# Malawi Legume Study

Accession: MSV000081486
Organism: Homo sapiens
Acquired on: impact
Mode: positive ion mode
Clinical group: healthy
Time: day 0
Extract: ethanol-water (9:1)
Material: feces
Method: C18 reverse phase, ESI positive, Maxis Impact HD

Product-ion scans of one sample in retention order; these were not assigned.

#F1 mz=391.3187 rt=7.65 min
<mz_values>85.0274 122.0240 149.0231 152.0741 207.0476 211.0470 227.1907 292.7220 343.2656 351.2464 367.1908 372.6928 374.1282 389.3031 391.3197</mz_values>
<intensity_values>2 2 2 2 2 2 2 3 2 2 2 3 2 33 100</intensity_values>

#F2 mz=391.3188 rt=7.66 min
<mz_values>123.0900 149.0242 167.1066 182.8933 184.8912 197.1230 249.1402 263.2068 264.2603 331.1805 341.2463 349.3458 378.1549 387.8044 388.6703 389.2585 389.3004 391.3163</mz_values>
<intensity_values>4 9 4 6 5 5 4 4 4 7 4 5 5 3 8 5 13 100</intensity_values>

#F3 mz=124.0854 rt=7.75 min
<mz_values>83.0578 115.9621 116.9702 118.0086 124.0862</mz_values>
<intensity_values>3 3 15 5 100</intensity_values>

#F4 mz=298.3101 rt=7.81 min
<mz_values>81.0690 90.9750 116.1055 139.1409 140.9756 144.1026 148.1242 170.0667 246.9048 256.2654 257.2608 258.2651 296.3042 298.3127</mz_values>
<intensity_values>5 6 6 7 8 7 6 6 6 17 10 6 7 100</intensity_values>

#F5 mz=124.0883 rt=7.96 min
<mz_values>115.9633 116.9712 124.0852</mz_values>
<intensity_values>4 3 100</intensity_values>

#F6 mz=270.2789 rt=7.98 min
<mz_values>189.0216 270.2817</mz_values>
<intensity_values>8 100</intensity_values>

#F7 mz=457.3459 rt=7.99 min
<mz_values>111.1196 121.1022 166.0612 172.0774 173.0815 176.9434 200.2014 210.1161 240.2689 298.2628 299.2072 299.2615 301.1444 308.3307 313.2116 317.1809 320.8020 369.2756 369.3417 395.2810 396.3020 399.3570 443.3745 454.3948 455.2785 455.3109 455.4454 457.3458</mz_values>
<intensity_values>6 8 5 7 5 5 8 6 8 14 6 5 6 10 8 8 7 8 8 8 5 7 8 8 5 9 6 100</intensity_values>

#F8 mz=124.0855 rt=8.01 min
<mz_values>83.0620 116.9737 124.0866</mz_values>
<intensity_values>4 9 100</intensity_values>

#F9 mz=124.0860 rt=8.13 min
<mz_values>79.0514 83.0605 95.0613 101.9465 115.9634 116.9726 124.0869</mz_values>
<intensity_values>3 8 3 3 2 3 100</intensity_values>

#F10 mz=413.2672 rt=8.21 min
<mz_values>80.9451 81.0711 107.9640 109.0987 110.0877 184.8843 197.0812 242.8547 243.2133 247.8868 269.2496 272.1251 299.0957 301.1406 302.1403 313.2080 313.2527 328.0121 340.1937 348.3313 361.3435 371.0689 380.7676 395.3479 396.4083 411.3284 411.3658 413.2707</mz_values>
<intensity_values>6 7 6 4 5 5 5 5 6 5 5 7 9 8 5 4 6 7 6 5 5 6 9 6 5 10 5 100</intensity_values>

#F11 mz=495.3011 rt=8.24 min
<mz_values>113.9503 136.0751 137.0088 137.0612 150.9091 159.0920 184.8907 185.0693 208.1131 223.1472 227.9669 262.9211 289.9506 309.0436 336.3757 380.7684 419.2618 452.3966 466.3820 490.0257 495.2953</mz_values>
<intensity_values>6 5 6 7 5 4 23 6 5 4 6 6 4 5 5 3 3 4 5 3 100</intensity_values>

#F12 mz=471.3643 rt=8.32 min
<mz_values>80.9481 90.9756 159.0658 162.9000 188.8853 200.9459 213.0579 217.0515 247.9835 268.2983 284.8175 306.8158 310.9450 321.1268 326.2803 327.2894 329.2456 333.2097 336.9224 343.8151 354.2897 391.2021 422.7842 468.2035 469.2051 469.3142 469.3556 471.3606</mz_values>
<intensity_values>12 6 7 8 7 11 5 7 5 10 27 6 6 8 31 8 12 6 9 5 12 7 6 8 6 9 9 100</intensity_values>

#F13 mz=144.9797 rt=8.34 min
<mz_values>121.7474 121.9670 131.9629 144.9793</mz_values>
<intensity_values>8 100 15 26</intensity_values>

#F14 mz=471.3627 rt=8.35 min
<mz_values>81.0698 82.9450 87.0236 134.9952 158.9811 172.0933 174.0004 184.9008 210.8948 219.9019 220.1952 268.3003 284.7382 303.8316 322.3576 326.2874 327.2943 342.7646 368.3544 388.8395 400.7376 405.2907 409.3256 430.3307 450.2548 469.3329 469.3762 471.3628</mz_values>
<intensity_values>10 6 9 9 7 8 10 8 7 11 8 9 8 12 6 11 10 7 11 9 7 12 8 7 8 17 6 100</intensity_values>

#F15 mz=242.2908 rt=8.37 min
<mz_values>85.0270 85.1004 107.0812 107.9693 108.9895 109.0978 122.0833 158.0969 184.8902 230.8625 235.8931</mz_values>
<intensity_values>46 100 50 44 34 54 60 34 94 54 52</intensity_values>

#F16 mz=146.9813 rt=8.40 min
<mz_values>123.9639 133.9570</mz_values>
<intensity_values>100 5</intensity_values>

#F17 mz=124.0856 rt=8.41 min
<mz_values>83.0582 112.9501 115.9620 122.0900 124.0861</mz_values>
<intensity_values>2 1 1 1 100</intensity_values>

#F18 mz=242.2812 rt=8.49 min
<mz_values>85.1028 109.1017 173.1136 218.0073 223.1496 242.2826</mz_values>
<intensity_values>18 10 9 11 6 100</intensity_values>

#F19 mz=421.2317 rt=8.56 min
<mz_values>127.1361 128.1534 134.9800 150.0266 165.0899 184.8894 191.1064 203.0413 284.8141 297.0782 321.1264 357.3147 403.4034 419.1583 419.2697 419.3480 421.2310</mz_values>
<intensity_values>8 5 5 6 6 8 8 5 6 9 8 6 9 6 6 11 100</intensity_values>

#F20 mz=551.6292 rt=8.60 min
<mz_values>80.9464 117.0953 117.9594 126.0988 137.0959 163.9965 177.1703 187.0098 226.9899 237.2225 239.1974 255.2263 265.2783 280.2684 287.1781 296.2720 296.3242 298.3435 299.3502 313.2806 324.8078 342.7671 370.7809 502.8236 548.2474 549.4411 549.5039 551.6306</mz_values>
<intensity_values>7 32 9 7 14 9 13 10 9 14 11 14 14 26 7 8 12 40 12 9 9 8 8 8 19 25 8 100</intensity_values>

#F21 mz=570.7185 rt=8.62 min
<mz_values>115.0755 140.0780 162.9101 184.8988 191.0331 200.9512 233.0180 236.9178 274.0802 287.2196 289.0875 336.9258 346.7759 360.7932 367.7650 400.7332 404.8607 431.8393 444.3909 482.7624 487.3331 523.1730 524.7053 527.8756 531.1957 568.5536 568.7729 570.7184</mz_values>
<intensity_values>7 8 11 13 6 14 8 7 6 8 6 7 13 8 8 8 8 9 7 9 10 7 9 9 8 8 7 100</intensity_values>

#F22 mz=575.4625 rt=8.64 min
<mz_values>170.0776 200.9509 204.0898 238.9240 261.2566 295.2269 311.2292 311.9210 321.2403 342.8683 346.7890 347.7914 367.3262 367.9629 437.1994 442.3011 468.7877 486.7742 505.0327 516.3174 572.0522 572.5037 573.0288 573.3575 573.4630 573.5229 573.6201 575.4607</mz_values>
<intensity_values>6 20 7 5 6 9 7 6 6 5 6 7 5 6 7 6 6 6 7 6 6 12 13 6 17 12 6 100</intensity_values>

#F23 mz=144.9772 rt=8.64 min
<mz_values>118.9695 121.9659 122.9656 131.9629</mz_values>
<intensity_values>6 100 4 19</intensity_values>

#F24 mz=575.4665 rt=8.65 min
<mz_values>149.1358 164.0073 173.9876 186.0881 200.9495 207.0319 209.1538 236.1667 236.2307 240.9937 245.2182 321.2450 359.9592 427.3100 458.0679 462.0133 462.3387 481.2956 483.7520 484.7639 530.3298 571.3900 572.0392 572.5543 573.3705 573.4127 573.4705 575.4653</mz_values>
<intensity_values>3 4 4 6 8 4 3 6 4 3 6 9 5 3 4 3 3 3 3 4 4 4 9 4 5 6 8 100</intensity_values>

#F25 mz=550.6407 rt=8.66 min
<mz_values>95.0877 97.0992 109.1017 111.0783 111.1207 139.1138 147.1099 164.8896 165.1288 175.1401 206.0273 216.9184 221.2273 245.2251 263.2395 280.8781 281.2549 296.2699 298.3501 321.2432 356.0308 361.8385 381.2340 384.7502 391.1906 437.9399 486.4709 517.4767</mz_values>
<intensity_values>36 60 60 43 65 67 33 42 67 51 35 38 39 61 93 33 100 43 87 82 39 35 35 33 44 36 33 56</intensity_values>

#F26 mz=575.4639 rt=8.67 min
<mz_values>121.1001 147.1195 157.1342 163.9883 164.0086 189.0616 190.9028 203.0947 209.1306 241.2235 288.8336 290.8322 293.2160 295.2286 321.2396 336.2912 359.3410 368.1229 384.3380 414.7791 491.8484 528.3299 531.0780 532.3691 560.4929 571.0586 573.4498 575.4644</mz_values>
<intensity_values>2 2 2 3 4 3 2 3 2 2 2 2 2 2 14 2 3 2 2 2 2 2 2 2 3 2 5 100</intensity_values>

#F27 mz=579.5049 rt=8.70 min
<mz_values>97.0686 130.0458 153.1288 161.1311 179.1450 184.8917 185.1494 185.2090 231.8544 245.2277 252.2661 263.2364 264.2714 265.2518 265.2731 266.2725 269.0007 281.2465 282.2800 299.2220 316.3255 412.8433 528.5472 564.5327 565.5264 565.6188 569.8285 576.4611</mz_values>
<intensity_values>16 7 11 6 6 10 10 7 7 20 14 27 100 10 12 6 6 24 20 8 8 6 8 53 13 7 6 7</intensity_values>

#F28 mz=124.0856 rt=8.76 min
<mz_values>83.0605 124.0863</mz_values>
<intensity_values>3 100</intensity_values>

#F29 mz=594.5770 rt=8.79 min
<mz_values>183.0292 184.8886 190.8963 226.9448 236.2389 237.2377 252.2700 252.8639 254.2499 261.0079 264.2333 264.2687 265.2635 281.2146 282.2855 283.2884 310.3111 321.2433 362.9463 363.3274 538.1327 559.5759 576.5274 576.5768 577.5617 578.5786 591.4185 592.4932</mz_values>
<intensity_values>6 16 6 6 35 25 17 8 13 6 6 100 15 6 23 9 6 8 6 6 6 11 7 69 44 9 11 8</intensity_values>

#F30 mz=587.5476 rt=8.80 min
<mz_values>80.9497 124.1169 149.0901 175.0540 176.0580 184.8864 197.1101 244.8332 271.1487 299.0981 299.1504 314.9554 325.1687 342.7683 352.7953 354.9856 379.1599 421.2221 473.7268 540.8940 544.6516 545.3541 558.0054 585.0613 585.4239 585.4996 585.6475 587.5549</mz_values>
<intensity_values>5 6 5 7 5 6 8 6 6 4 5 5 8 5 15 5 5 8 6 7 5 5 9 5 6 14 6 100</intensity_values>

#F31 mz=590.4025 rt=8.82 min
<mz_values>90.9757 115.0702 182.8930 186.1286 224.2362 226.9499 236.2387 252.2700 252.8795 258.8342 264.2301 264.2676 265.2701 310.3074 352.8141 354.0825 355.9304 382.3008 421.9012 532.0374 546.5891 574.2962 576.5763 587.4674 587.5494 588.3903 588.5534 590.4031</mz_values>
<intensity_values>4 5 5 6 6 8 25 7 9 10 5 49 5 7 10 6 7 6 4 6 6 8 20 9 100 7 40 68</intensity_values>

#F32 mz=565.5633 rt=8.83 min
<mz_values>90.9756 135.8513 139.1062 158.9690 179.0363 190.9051 219.0382 226.9615 229.9938 232.9782 263.2332 281.2981 282.2798 283.2794 295.1833 299.3013 300.3274 309.3185 310.3124 311.3148 327.3423 346.7935 352.7935 365.0221 430.9123 562.3951 563.4360 565.5651</mz_values>
<intensity_values>15 7 5 6 5 6 5 5 7 5 5 13 100 11 6 11 7 7 98 13 26 10 7 5 5 6 6 74</intensity_values>

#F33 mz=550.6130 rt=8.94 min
<mz_values>82.9487 83.0823 97.0982 127.1140 145.1267 185.1540 216.9211 219.2154 237.2230 255.2357 262.2215 262.2572 265.2126 265.2599 271.2285 283.2681 298.3492 299.3486 300.3640 331.1889 392.0818 482.7661 483.2109 507.3716 531.5123 533.5374 534.4874 537.9251</mz_values>
<intensity_values>41 38 36 29 30 30 73 29 79 59 27 74 30 100 38 27 90 62 31 30 46 29 30 42 29 31 38 35</intensity_values>

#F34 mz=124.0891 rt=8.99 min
<mz_values>83.0602 84.0410 100.9553 115.9623 116.9704 124.0863</mz_values>
<intensity_values>1 1 1 2 1 100</intensity_values>

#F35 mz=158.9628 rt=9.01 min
<mz_values>90.9750 91.9786 117.9586 158.9643</mz_values>
<intensity_values>100 5 9 5</intensity_values>

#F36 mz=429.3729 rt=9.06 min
<mz_values>85.0999 90.9766 95.0755 121.0674 125.1331 139.0681 149.0926 151.0762 163.1109 165.0900 166.0912 167.0721 172.0831 177.0928 179.1013 191.1052 192.0745 205.1175 219.1372 221.1275 225.1598 226.9554 233.1583 275.2006 373.2351 411.3531 427.2968 429.3763</mz_values>
<intensity_values>7 11 5 4 7 6 7 9 14 79 5 4 5 14 4 12 5 12 6 6 5 10 7 6 6 8 8 100</intensity_values>

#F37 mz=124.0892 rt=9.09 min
<mz_values>94.9857 98.0173 107.0621 116.9711 124.0867</mz_values>
<intensity_values>1 1 1 3 100</intensity_values>

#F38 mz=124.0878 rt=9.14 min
<mz_values>83.0589 124.0864</mz_values>
<intensity_values>2 100</intensity_values>

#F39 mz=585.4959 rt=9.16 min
<mz_values>80.9467 82.9427 125.1188 151.1484 168.1802 175.9588 184.8937 190.9018 191.9015 249.8692 254.8224 268.8249 272.9670 284.2751 285.1275 302.8053 303.2264 352.8023 384.9041 515.2713 544.9791 549.4829 582.3781 582.8610 583.3876 583.4719 583.8855 585.4885</mz_values>
<intensity_values>8 8 8 9 9 7 12 12 10 8 9 7 8 10 7 7 9 8 7 8 10 13 14 7 10 7 8 100</intensity_values>

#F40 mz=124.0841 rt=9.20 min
<mz_values>83.0603 85.0383 97.0416 115.9657 116.9712 124.0871</mz_values>
<intensity_values>3 1 1 1 2 100</intensity_values>

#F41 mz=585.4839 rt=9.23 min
<mz_values>80.9490 148.9720 184.8901 215.1461 226.9477 248.8607 258.1005 263.2382 264.2699 299.2566 303.2318 326.2669 352.8261 369.7844 418.8555 418.9619 420.8901 449.4106 476.9912 505.6738 550.5142 568.3765 568.5159 582.3635 582.5332 583.4059 583.4576 585.4866</mz_values>
<intensity_values>5 4 6 4 5 9 4 4 14 6 3 3 5 4 3 4 4 3 3 3 5 3 17 4 4 4 4 100</intensity_values>

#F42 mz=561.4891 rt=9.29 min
<mz_values>90.9749 97.0995 158.9640 169.1243 175.1281 185.8925 213.1872 226.9142 226.9533 236.2380 252.2727 263.2407 279.2285 281.2422 283.2625 394.9045 494.9536 521.7802 526.5011 526.8053 544.4936 544.5212 545.5102 558.4750 559.3877 559.5172 559.8790 561.4819</mz_values>
<intensity_values>19 6 22 6 6 6 8 6 24 6 6 23 7 7 6 6 6 5 6 6 5 8 5 6 17 38 7 100</intensity_values>

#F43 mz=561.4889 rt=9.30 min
<mz_values>90.9761 109.1010 115.0730 122.1107 123.1151 132.9836 153.0727 158.9653 184.8895 190.9695 210.1494 226.9488 245.2297 262.2523 263.2358 264.2698 282.1044 334.2758 431.2890 481.0670 540.5341 544.4819 544.5201 545.5158 558.4912 559.3743 559.5236 561.4903</mz_values>
<intensity_values>10 10 4 4 11 5 4 22 6 8 5 21 8 15 16 30 5 5 5 8 6 8 5 6 4 20 23 100</intensity_values>

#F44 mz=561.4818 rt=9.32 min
<mz_values>83.0857 90.9755 109.0983 158.9579 161.1337 169.1194 179.1781 222.2469 226.9537 239.1007 252.2678 262.2498 263.2365 264.2699 270.8930 282.2742 310.3104 326.8734 333.2708 542.4502 544.5078 545.5084 550.4382 559.3791 559.4637 559.5172 559.8454 561.4863</mz_values>
<intensity_values>6 4 6 9 5 4 4 5 13 4 6 4 13 24 4 6 6 8 5 4 37 13 5 24 5 19 5 100</intensity_values>

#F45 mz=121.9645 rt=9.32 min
<mz_values>110.0158 121.9661</mz_values>
<intensity_values>11 100</intensity_values>

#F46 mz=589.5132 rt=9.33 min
<mz_values>99.1153 111.0797 135.0393 158.9163 184.8994 185.1496 216.9169 217.0476 218.9185 226.9513 251.0887 265.0041 284.8103 285.8179 310.3063 311.2942 343.9268 352.8066 352.9046 379.2867 436.7987 446.9765 523.0551 586.4860 586.9855 587.4989 587.5455 589.5125</mz_values>
<intensity_values>9 11 9 9 10 10 14 9 17 12 8 10 19 10 13 9 8 9 11 11 11 9 9 98 8 67 100 73</intensity_values>

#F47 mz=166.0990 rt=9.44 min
<mz_values>84.0411 108.0640 124.0534 124.0854 125.0890 126.0871 137.1105 166.0985</mz_values>
<intensity_values>11 5 8 100 6 9 8 93</intensity_values>

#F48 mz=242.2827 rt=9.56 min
<mz_values>107.9641 161.9696 169.2025 174.0556 186.0948 215.1239</mz_values>
<intensity_values>100 64 85 73 48 82</intensity_values>

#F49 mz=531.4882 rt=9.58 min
<mz_values>87.9783 90.9746 107.9675 132.9861 158.9645 190.9052 219.1908 221.2232 226.9528 240.9707 264.7623 281.2065 315.0255 381.8299 416.9416 445.9503 448.9589 461.0832 461.1643 462.9772 469.8495 472.2747 488.3268 506.2030 529.2264 529.3405 529.4279 531.4846</mz_values>
<intensity_values>2 7 3 6 11 4 3 3 24 3 3 3 3 3 2 2 3 2 3 3 3 2 2 3 3 2 3 100</intensity_values>

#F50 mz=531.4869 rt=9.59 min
<mz_values>90.9757 120.9883 158.9621 195.1075 197.1570 226.9518 301.8582 362.9197 413.2312 531.4846</mz_values>
<intensity_values>6 2 11 2 4 39 2 2 2 100</intensity_values>

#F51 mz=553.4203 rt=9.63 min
<mz_values>87.0432 176.1236 195.0036 216.9234 273.1850 298.3460 316.1144 325.2098 326.2151 488.7646 512.8105 549.5378 550.6313 551.5312 551.6412 553.4177</mz_values>
<intensity_values>5 5 4 14 11 8 5 8 5 5 8 5 100 6 59 35</intensity_values>
